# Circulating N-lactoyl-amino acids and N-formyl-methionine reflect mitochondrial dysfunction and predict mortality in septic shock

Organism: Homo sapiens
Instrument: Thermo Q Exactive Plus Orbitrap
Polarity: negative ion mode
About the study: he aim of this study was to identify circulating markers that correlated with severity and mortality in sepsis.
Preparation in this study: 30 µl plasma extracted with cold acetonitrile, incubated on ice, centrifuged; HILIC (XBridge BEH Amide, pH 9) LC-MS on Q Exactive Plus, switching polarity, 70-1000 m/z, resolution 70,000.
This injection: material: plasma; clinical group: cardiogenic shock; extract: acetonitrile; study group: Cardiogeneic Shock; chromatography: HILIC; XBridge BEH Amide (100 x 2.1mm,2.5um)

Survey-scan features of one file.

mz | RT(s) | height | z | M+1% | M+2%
320.164 | 190 | 1.3e5 | - | - | -
317.066 | 190 | 1.1e5 | - | - | -
380.119 | 190 | 8.9e4 | - | - | -
215.014 | 190 | 8.8e4 | - | - | -
269.070 | 190 | 6.7e4 | - | - | -
132.020 | 190 | 5.1e4 | - | - | -
288.922 | 192 | 1.0e6 | 1 | 7 | 34
286.925 | 192 | 8.9e5 | 1 | 7 | -
85.030 | 192 | 8.3e5 | - | - | -
167.837 | 192 | 4.3e5 | - | - | -
135.895 | 192 | 4.1e5 | - | - | -
250.949 | 192 | 3.7e5 | - | - | -
158.871 | 192 | 2.6e5 | - | - | -
252.946 | 192 | 2.0e5 | - | - | -
132.900 | 192 | 2.0e5 | - | - | -
160.868 | 192 | 2.0e5 | - | - | -
178.064 | 192 | 2.0e5 | - | - | -
112.046 | 192 | 1.7e5 | - | - | -
378.122 | 192 | 1.7e5 | - | - | -
178.128 | 192 | 1.5e5 | - | - | -
202.072 | 192 | 1.4e5 | - | - | -
617.217 | 192 | 1.4e5 | - | - | -
211.097 | 192 | 1.3e5 | - | - | -
465.100 | 192 | 1.3e5 | - | - | -
282.033 | 192 | 1.2e5 | - | - | -
236.093 | 192 | 1.1e5 | - | - | -
134.074 | 192 | 1.1e5 | - | - | -
443.075 | 192 | 1.0e5 | - | - | -
339.050 | 192 | 9.9e4 | - | - | -
281.106 | 192 | 9.7e4 | - | - | -
342.734 | 192 | 9.5e4 | - | - | -
162.866 | 192 | 8.9e4 | - | - | -
178.079 | 192 | 7.9e4 | - | - | -
135.971 | 192 | 7.5e4 | - | - | -
187.134 | 192 | 7.0e4 | - | - | -
152.035 | 192 | 6.7e4 | - | - | -
266.923 | 192 | 5.8e4 | - | - | -
214.837 | 192 | 5.4e4 | - | - | -
170.997 | 193 | 6.5e5 | - | - | -
98.967 | 193 | 4.7e5 | - | - | -
169.834 | 193 | 4.6e5 | - | - | -
294.993 | 193 | 3.7e5 | - | - | -
144.045 | 193 | 3.5e5 | - | - | -
171.832 | 193 | 2.5e5 | - | - | -
136.028 | 193 | 1.7e5 | - | - | -
281.020 | 193 | 1.5e5 | - | - | -
358.137 | 193 | 1.2e5 | - | - | -
331.097 | 193 | 1.1e5 | - | - | -
149.987 | 193 | 1.1e5 | - | - | -
200.056 | 193 | 9.8e4 | - | - | -
140.035 | 193 | 8.0e4 | - | - | -
300.068 | 193 | 7.9e4 | - | - | -
118.969 | 193 | 4.8e4 | - | - | -
96.922 | 194 | 9.1e5 | - | - | -
149.045 | 194 | 5.4e5 | - | - | -
179.048 | 194 | 4.2e5 | - | - | -
280.037 | 194 | 3.8e5 | - | - | -
112.048 | 194 | 3.4e5 | - | - | -
476.183 | 194 | 2.3e5 | 1 | 32 | -
257.151 | 194 | 2.1e5 | - | - | -
110.025 | 194 | 2.1e5 | - | - | -
247.022 | 194 | 2.0e5 | - | - | -
282.778 | 194 | 1.9e5 | - | - | -
245.140 | 194 | 1.7e5 | - | - | -
137.892 | 194 | 1.5e5 | - | - | -
371.105 | 194 | 1.4e5 | - | - | -
112.012 | 194 | 1.3e5 | - | - | -
351.030 | 194 | 1.2e5 | - | - | -
293.997 | 194 | 1.0e5 | - | - | -
301.051 | 194 | 1.0e5 | - | - | -
386.715 | 194 | 8.7e4 | - | - | -
195.103 | 194 | 8.4e4 | - | - | -
407.100 | 194 | 8.2e4 | - | - | -
127.897 | 194 | 8.0e4 | - | - | -
150.887 | 195 | 1.0e6 | - | - | -
175.025 | 195 | 9.5e5 | 1 | 9 | -
268.801 | 195 | 8.2e5 | - | - | -
313.057 | 195 | 8.0e5 | 1 | 17 | -
98.025 | 195 | 6.0e5 | - | - | -
245.026 | 195 | 5.7e5 | - | - | -
113.024 | 195 | 5.6e5 | - | - | -
123.902 | 195 | 5.4e5 | - | - | -
222.077 | 195 | 5.4e5 | 1 | 12 | -
211.061 | 195 | 4.2e5 | - | - | -
154.881 | 195 | 4.1e5 | - | - | -
266.804 | 195 | 4.1e5 | - | - | -
349.033 | 195 | 3.6e5 | - | - | -
208.845 | 195 | 3.5e5 | - | - | -
311.070 | 195 | 3.4e5 | - | - | -
279.052 | 195 | 3.1e5 | - | - | -
484.284 | 195 | 2.6e5 | 1 | 30 | 25
284.775 | 195 | 2.6e5 | - | - | -
147.030 | 195 | 2.2e5 | - | - | -
326.759 | 195 | 2.2e5 | - | - | -
279.060 | 195 | 2.1e5 | - | - | -
293.176 | 195 | 1.9e5 | - | - | -
115.004 | 195 | 1.8e5 | - | - | -
272.795 | 195 | 1.8e5 | - | - | -
226.816 | 195 | 1.8e5 | - | - | -
182.028 | 195 | 1.8e5 | - | - | -
